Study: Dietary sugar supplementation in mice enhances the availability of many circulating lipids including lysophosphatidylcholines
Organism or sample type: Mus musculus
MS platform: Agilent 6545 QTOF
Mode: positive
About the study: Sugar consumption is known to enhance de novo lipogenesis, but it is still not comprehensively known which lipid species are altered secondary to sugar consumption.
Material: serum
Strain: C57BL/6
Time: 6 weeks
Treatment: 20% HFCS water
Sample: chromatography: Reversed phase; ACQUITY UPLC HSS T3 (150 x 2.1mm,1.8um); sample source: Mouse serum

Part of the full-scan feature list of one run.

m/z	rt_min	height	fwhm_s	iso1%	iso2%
796.1	16.53	4.3e2	5	-	-
764.6	16.53	4.1e2	10	-	-
717.6	16.54	1.5e3	5	51	-
1590.1	16.54	1.1e3	5	91	-
866.5	16.54	9.2e2	17	-	-
748.5	16.54	7.6e2	6	-	-
1564.6	16.54	3.4e2	2	-	-
1568.2	16.55	1.8e3	5	84	-
1185.3	16.55	1.6e3	4	89	26
1197.9	16.55	8.5e2	5	-	-
1577.6	16.55	5.1e2	2	-	-
890.6	16.56	1.6e3	2	-	-
1198.9	16.56	1.4e3	4	37	-
842.6	16.56	1.4e3	9	62	-
802.6	16.56	8.1e2	4	53	-
1173.8	16.56	5.9e2	18	-	-
1197.4	16.56	5.8e2	7	-	-
829.6	16.56	5.4e2	4	-	-
825.5	16.56	4.8e2	11	-	-
445.4	16.56	3.8e2	7	-	-
1577.1	16.56	3.6e2	3	137	-
717.6	16.56	1.3e3	2	-	-
1198.4	16.56	1.1e3	5	107	-
721.6	16.56	6.9e2	6	65	-
839.6	16.56	4.6e2	2	-	-
798.5	16.57	7.6e2	22	-	-
394.4	16.57	4.7e2	6	-	-
724.5	16.58	1.4e3	5	51	-
502.4	16.58	9.3e2	5	46	-
812.6	16.58	7.8e2	10	68	-
754.5	16.58	5.3e2	8	-	-
704.5	16.58	4.4e2	12	-	-
867.5	16.58	4.3e2	10	-	-
1381.0	16.58	3.3e2	4	106	-
829.6	16.59	1.6e3	8	-	-
731.6	16.59	1.3e3	7	57	-
698.6	16.59	1.2e3	6	53	-
338.3	16.59	1.2e3	10	-	-
720.6	16.59	1.1e3	6	-	-
625.5	16.59	8.2e2	6	46	-
673.5	16.59	7.6e2	7	51	-
802.6	16.59	6.6e2	2	-	-
839.6	16.59	6.1e2	2	-	-
716.5	16.59	5.3e2	6	-	-
710.5	16.59	4.2e2	4	-	-
789.6	16.59	3.9e2	8	-	-
411.8	16.59	3.6e2	5	-	-
215.0	16.59	3.3e2	5	-	-
732.6	16.60	2.3e3	8	42	17
177.0	16.60	1.9e3	8	-	-
256.3	16.60	1.2e3	13	-	-
619.4	16.60	9.5e2	5	52	-
854.6	16.60	9.5e2	9	49	-
860.6	16.60	4.5e2	6	-	-
743.6	16.60	4.2e2	8	-	-
580.5	16.60	4.1e2	3	-	-
928.5	16.60	3.6e2	7	-	-
846.6	16.61	1.7e3	7	56	17
856.6	16.61	1.6e3	9	54	-
726.6	16.61	1.5e3	5	54	-
390.4	16.61	1.3e3	5	-	-
199.0	16.61	1.0e3	7	-	-
933.5	16.61	7.5e2	6	69	-
220.9	16.61	7.0e2	4	-	-
641.5	16.61	6.2e2	4	-	-
284.3	16.61	5.7e2	14	-	-
927.5	16.61	3.7e2	6	-	-
283.3	16.61	1.5e3	11	-	-
159.0	16.61	1.2e3	7	-	-
409.3	16.61	9.5e2	3	40	-
1087.5	16.61	4.8e2	3	54	-
386.4	16.61	4.2e2	9	-	-
812.6	16.62	1.2e3	4	-	-
1480.9	16.62	1.0e3	6	93	-
703.6	16.62	6.1e2	10	68	-
935.6	16.62	5.3e2	5	79	-
930.6	16.62	4.6e2	5	-	-
1502.9	16.63	1.0e3	5	81	-
730.6	16.63	5.4e2	6	-	-
756.6	16.63	4.4e2	10	-	-
558.5	16.64	7.1e2	6	-	-
383.3	16.64	6.8e2	8	-	-
161.1	16.64	6.1e2	9	-	-
1504.9	16.64	4.3e2	5	-	-
385.3	16.65	7.0e2	7	-	-
858.6	16.65	6.5e2	7	-	-
596.5	16.65	5.4e2	5	-	-
839.6	16.65	3.9e2	2	-	-
716.5	16.66	1.8e3	3	-	-
915.5	16.66	1.0e3	8	59	-
769.6	16.66	9.4e2	4	-	-
582.5	16.66	6.0e2	6	-	-
846.5	16.66	2.2e3	5	57	-
888.5	16.66	5.1e2	5	-	-
1006.5	16.66	4.9e2	11	-	-
1209.9	16.66	4.1e2	8	-	-
1210.9	16.67	1.3e3	5	47	-
788.5	16.67	1.2e3	5	51	-
819.1	16.67	1.2e3	10	28	-
898.6	16.67	8.9e2	8	54	-
1222.9	16.67	6.9e2	4	56	-
1454.9	16.67	6.8e2	6	85	-
1222.4	16.67	6.3e2	3	91	-
1028.5	16.67	3.9e2	4	-	-
716.5	16.68	2.2e3	2	-	-
768.5	16.68	2.0e3	6	-	-
1210.4	16.68	1.1e3	4	81	-
1476.9	16.68	4.8e2	5	78	-
852.6	16.68	3.4e2	7	-	-
747.6	16.69	2.3e3	8	-	-
1614.1	16.69	5.4e2	6	111	-
1603.1	16.69	4.1e2	4	-	-
660.5	16.69	3.6e2	6	-	-
828.6	16.70	7.5e2	8	-	-
1199.9	16.70	5.4e2	8	-	-
866.6	16.70	4.4e2	5	66	-
1592.2	16.71	1.7e3	6	73	-
842.6	16.71	1.2e3	5	58	-
1004.5	16.71	9.3e2	11	52	-
1590.1	16.73	1.3e3	7	98	-
1198.9	16.73	1.2e3	8	-	-
1026.5	16.73	4.5e2	10	-	-
982.5	16.74	1.2e3	11	51	-
1199.4	16.74	9.2e2	7	-	-
796.1	16.74	8.5e2	6	-	-
892.5	16.75	1.4e3	25	39	-
616.5	16.75	4.4e2	40	-	-
484.4	16.75	4.1e2	7	-	-
346.3	16.75	3.5e2	6	-	-
358.3	16.76	7.5e2	6	-	-
842.6	16.76	6.7e2	6	-	-
876.6	16.77	6.5e2	10	-	-
942.5	16.77	5.0e2	10	-	-
864.5	16.78	1.4e3	12	-	-
805.6	16.78	6.2e2	8	-	-
908.6	16.78	4.4e2	5	-	-
891.5	16.79	2.2e3	15	-	-
840.6	16.79	1.6e3	9	53	-
773.6	16.81	6.5e2	4	-	-
772.5	16.82	5.5e2	9	-	-
850.6	16.82	3.4e2	6	-	-
797.6	16.83	2.0e3	2	-	-
820.1	16.83	6.5e2	9	-	-
789.6	16.83	6.1e2	8	-	-
771.5	16.85	2.2e3	7	-	-
849.6	16.85	5.1e2	6	-	-
807.6	16.86	1.0e3	6	-	-
813.6	16.86	9.7e2	19	-	-
798.6	16.86	8.2e2	7	-	-
724.6	16.86	4.6e2	4	-	-
484.4	16.86	3.3e2	2	-	-
445.4	16.87	6.9e2	5	-	-
772.6	16.89	2.3e3	8	-	-
900.6	16.89	1.0e3	8	60	-
1008.5	16.90	4.1e2	6	-	-
917.6	16.91	7.7e2	11	63	-
242.9	16.91	4.6e2	9	-	-
937.6	16.93	3.7e2	5	-	-
660.5	16.95	4.2e2	21	-	-
773.6	16.96	1.5e3	9	-	-
572.4	16.97	4.2e2	49	-	-
796.5	16.98	1.5e3	7	47	-
794.6	16.98	8.3e2	10	-	-
933.5	16.99	1.6e3	6	62	21
976.7	16.99	5.5e2	5	74	-
823.6	17.00	3.8e2	13	-	-
1001.5	17.00	3.4e2	6	-	-
652.6	17.00	3.5e2	10	-	-
766.6	17.04	1.5e3	10	46	-
486.4	17.04	8.6e2	3	-	-
220.9	17.04	4.3e2	19	-	-
747.6	17.04	4.1e2	9	-	-
484.4	17.04	3.7e2	11	-	-
346.3	17.05	1.1e3	7	-	-
924.3	17.05	8.9e2	5	82	-
926.3	17.05	7.9e2	4	51	-
597.5	17.05	5.7e2	4	-	-
761.6	17.05	4.5e2	6	-	-
369.4	17.05	1.0e3	11	37	-
556.5	17.05	5.9e2	4	-	-
788.6	17.05	5.7e2	3	-	-
718.6	17.06	1.6e3	9	46	-
822.6	17.06	8.0e2	14	-	-
263.2	17.06	5.3e2	7	-	-
686.6	17.06	4.7e2	4	-	-
893.6	17.06	3.9e2	3	-	-
509.5	17.06	3.8e2	5	-	-
391.3	17.06	3.8e2	5	-	-
265.3	17.08	9.3e2	7	-	-
418.4	17.08	5.7e2	5	-	-
787.6	17.09	2.0e3	9	24	-
430.4	17.09	1.0e3	7	-	-
744.6	17.10	9.5e2	4	-	-
820.6	17.10	6.6e2	4	73	-
832.1	17.10	4.6e2	9	-	-
875.6	17.10	3.9e2	12	-	-
805.6	17.10	3.3e2	8	-	-
816.6	17.10	1.5e3	13	56	-
780.6	17.10	1.2e3	11	-	-
592.6	17.10	6.7e2	5	-	-
524.5	17.10	5.9e2	5	-	-
506.5	17.10	3.7e2	4	-	-
918.6	17.10	3.5e2	5	-	-
878.6	17.11	1.1e3	6	60	-
1032.5	17.11	1.0e3	12	69	23
845.6	17.11	7.2e2	9	85	-
1690.7	17.11	5.4e2	5	114	-
1666.2	17.11	4.8e2	3	-	-
1248.9	17.11	4.5e2	6	-	-
528.4	17.11	4.0e2	28	-	-
1249.4	17.11	3.8e2	4	-	-
1644.2	17.11	3.3e2	4	109	-
184.1	17.12	1.6e3	7	-	-
892.7	17.12	1.4e3	7	60	27
846.1	17.12	8.0e2	7	-	-
1640.2	17.12	4.6e2	4	82	-
1690.2	17.13	1.9e3	5	134	-
1273.9	17.13	1.7e3	6	56	-
1618.2	17.13	1.3e3	5	100	-
1273.4	17.13	1.3e3	6	120	-
781.6	17.13	7.1e2	6	-	-
1054.5	17.13	6.1e2	13	-	-
1680.2	17.13	5.9e2	4	-	-
1679.7	17.13	5.6e2	4	87	-
385.3	17.14	2.2e3	5	35	-
754.6	17.14	1.2e3	11	35	-
874.6	17.14	9.0e2	13	-	-
159.0	17.14	4.1e2	7	-	-
1222.9	17.14	3.4e2	3	-	-
776.6	17.14	9.9e2	5	52	-
1628.2	17.14	5.1e2	5	98	-
820.6	17.15	2.1e3	3	-	-
797.6	17.15	9.4e2	7	-	-
798.6	17.16	2.3e3	3	-	-
1055.5	17.17	3.5e2	11	-	-
1568.2	17.18	5.0e2	8	94	-
820.6	17.19	2.3e3	6	50	-
992.6	17.19	4.4e2	8	-	-
941.6	17.20	1.6e3	7	58	-
744.6	17.21	2.0e3	3	-	-
882.6	17.21	7.4e2	7	-	-
605.6	17.21	3.9e2	6	-	-
746.5	17.22	1.1e3	5	56	-
914.5	17.22	9.9e2	11	51	-
807.1	17.22	5.1e2	5	-	-
634.5	17.22	3.6e2	2	-	-
832.6	17.24	2.1e3	6	55	-
883.6	17.24	4.8e2	6	-	-
824.5	17.24	5.3e2	6	68	-
916.5	17.24	4.7e2	11	-	-
547.4	17.25	6.7e2	4	-	-
708.5	17.25	5.4e2	5	-	-
665.6	17.26	5.7e2	11	-	-
634.5	17.26	5.4e2	4	-	-
651.6	17.26	4.4e2	5	-	-
716.4	17.26	3.4e2	19	-	-
750.5	17.27	2.0e3	9	-	-
819.6	17.27	1.5e3	5	-	-
820.1	17.27	1.5e3	5	-	-
694.5	17.27	9.2e2	5	39	-
793.6	17.27	3.6e2	4	-	-
840.5	17.28	8.8e2	8	60	-
766.6	17.28	5.4e2	13	-	-
842.5	17.29	5.8e2	9	-	-
650.6	17.29	4.0e2	5	-	-
819.6	17.29	3.6e2	9	-	-
770.1	17.29	3.4e2	2	-	-
867.5	17.29	1.7e3	5	41	-
800.5	17.29	6.4e2	9	-	-
980.5	17.29	5.7e2	9	58	-
918.5	17.29	5.6e2	11	54	-
1595.2	17.30	1.6e3	12	-	-
751.5	17.30	1.1e3	9	-	-
1199.9	17.30	9.7e2	6	65	-
1199.4	17.30	7.4e2	5	116	-
1616.2	17.30	5.9e2	7	126	-
818.6	17.31	5.9e2	9	-	-
1494.1	17.31	3.3e2	6	122	-
582.5	17.32	1.1e3	7	-	-
1580.2	17.32	5.3e2	6	-	-
1196.9	17.33	7.4e2	6	45	-
1197.4	17.33	5.8e2	6	-	-
779.6	17.33	4.7e2	10	-	-
530.4	17.33	4.1e2	6	-	-
958.5	17.34	1.2e3	9	-	-
1205.3	17.34	5.6e2	7	-	-
1191.3	17.34	3.9e2	4	93	-
1585.6	17.34	3.8e2	5	-	-
1611.1	17.34	3.4e2	5	-	-
799.5	17.34	1.6e3	10	20	-
1579.7	17.34	4.8e2	5	-	-
1577.1	17.34	4.3e2	5	-	-
1191.8	17.34	4.2e2	6	-	-
583.5	17.34	4.2e2	6	-	-
1585.1	17.34	4.1e2	6	-	-
1204.8	17.34	4.0e2	7	104	-
1261.8	17.34	3.9e2	5	-	-
1251.3	17.34	3.7e2	3	-	-
1250.8	17.34	3.5e2	4	-	-
1151.9	17.35	1.6e3	5	40	-
1152.4	17.35	1.3e3	5	-	-
804.6	17.35	7.2e2	8	55	-
1196.4	17.35	6.1e2	6	-	-
780.1	17.35	5.3e2	5	-	-
861.7	17.35	4.8e2	7	-	-
1542.6	17.36	2.3e3	6	65	17
798.6	17.36	2.1e3	9	48	16
770.6	17.36	1.0e3	9	-	-
1151.4	17.36	9.9e2	6	-	-
1532.2	17.36	6.8e2	5	60	-
1531.7	17.36	6.6e2	5	76	-
1610.1	17.36	4.6e2	7	-	-
1576.6	17.36	3.9e2	4	-	-
758.6	17.37	7.2e2	15	-	-
844.5	17.37	3.6e2	5	-	-
813.6	17.38	1.4e3	3	-	-
959.5	17.38	6.8e2	11	-	-
726.5	17.39	5.2e2	14	-	-
673.6	17.39	5.1e2	7	-	-
1568.2	17.39	1.3e3	5	58	-
1567.7	17.39	1.2e3	3	58	-
1567.2	17.39	6.3e2	5	-	-
1556.7	17.39	4.9e2	3	-	-
1187.9	17.40	1.9e3	5	-	-
1187.4	17.40	1.3e3	4	110	-
757.6	17.40	1.2e3	8	-	-
1176.9	17.40	7.4e2	4	-	-
700.5	17.40	5.4e2	3	-	-
1175.9	17.40	4.4e2	4	-	-
808.1	17.41	1.8e3	7	-	-
1221.9	17.41	3.7e2	3	-	-
807.6	17.42	2.2e3	8	-	-
1176.4	17.42	5.7e2	4	83	-
1581.7	17.42	4.5e2	4	-	-
797.1	17.43	1.2e3	7	26	-
1592.7	17.43	9.6e2	4	64	-
1188.9	17.43	8.2e2	5	-	-
1548.2	17.43	6.3e2	10	-	-
796.6	17.43	1.7e3	6	-	-
1213.4	17.43	1.5e3	7	-	-
752.6	17.43	5.1e2	15	-	-
1581.2	17.43	5.0e2	6	80	-
838.6	17.43	4.8e2	2	-	-
1212.9	17.44	1.9e3	7	-	-
1546.2	17.44	1.5e3	9	-	-
1212.4	17.45	1.1e3	6	-	-
1606.7	17.45	5.1e2	6	77	-
1202.4	17.45	4.4e2	7	-	-
1644.2	17.46	1.6e3	5	44	-
1618.2	17.46	1.4e3	6	78	-
1237.9	17.46	1.3e3	7	-	-
1617.7	17.46	8.6e2	4	81	-
822.6	17.46	6.6e2	10	-	-
1607.2	17.46	5.5e2	6	-	-
1574.1	17.46	5.3e2	9	-	-
1631.7	17.46	5.1e2	5	-	-
1642.2	17.47	1.9e3	6	111	-
1226.4	17.47	7.1e2	11	61	-
1642.7	17.47	4.2e2	4	99	-
1214.9	17.47	4.0e2	6	-	-
1237.4	17.48	1.0e3	6	118	-
1225.4	17.48	5.5e2	12	-	-
1606.2	17.48	5.4e2	7	-	-
1631.2	17.48	5.0e2	6	94	-
673.6	17.48	4.3e2	5	-	-
550.6	17.49	1.9e3	8	40	-
833.1	17.49	1.9e3	9	24	-
821.6	17.49	1.3e3	12	-	-
530.4	17.49	6.3e2	6	-	-
1647.2	17.49	4.7e2	5	60	-
1632.7	17.49	4.3e2	3	-	-
1630.7	17.49	3.8e2	5	-	-
1238.9	17.50	8.2e2	7	-	-
1008.5	17.50	6.8e2	11	55	-
815.6	17.50	5.5e2	8	-	-
586.5	17.50	4.9e2	5	-	-
848.6	17.51	2.1e3	11	-	-
900.6	17.51	1.4e3	12	-	-
822.1	17.51	1.3e3	9	-	-
1225.9	17.51	8.3e2	11	83	-
1574.5	17.51	3.6e2	3	-	-
1646.2	17.52	6.7e2	8	-	-
742.0	17.52	4.2e2	5	-	-
742.5	17.53	4.0e2	5	-	-
849.6	17.53	1.1e3	11	-	-
854.6	17.53	8.8e2	6	55	-
1168.7	17.53	4.1e2	3	87	-
901.6	17.54	8.0e2	11	-	-
917.6	17.54	5.0e2	12	-	-
1169.2	17.54	4.5e2	6	-	-
771.6	17.54	4.4e2	13	-	-
1180.2	17.54	3.4e2	4	-	-
858.6	17.55	1.5e3	6	58	-
868.7	17.55	1.2e3	6	54	-
413.4	17.55	4.1e2	5	-	-
1478.9	17.56	1.4e3	5	91	-
818.6	17.57	3.7e2	5	-	-
820.6	17.58	1.4e3	5	-	-
848.6	17.59	1.1e3	3	-	-
830.6	17.59	7.4e2	13	63	-
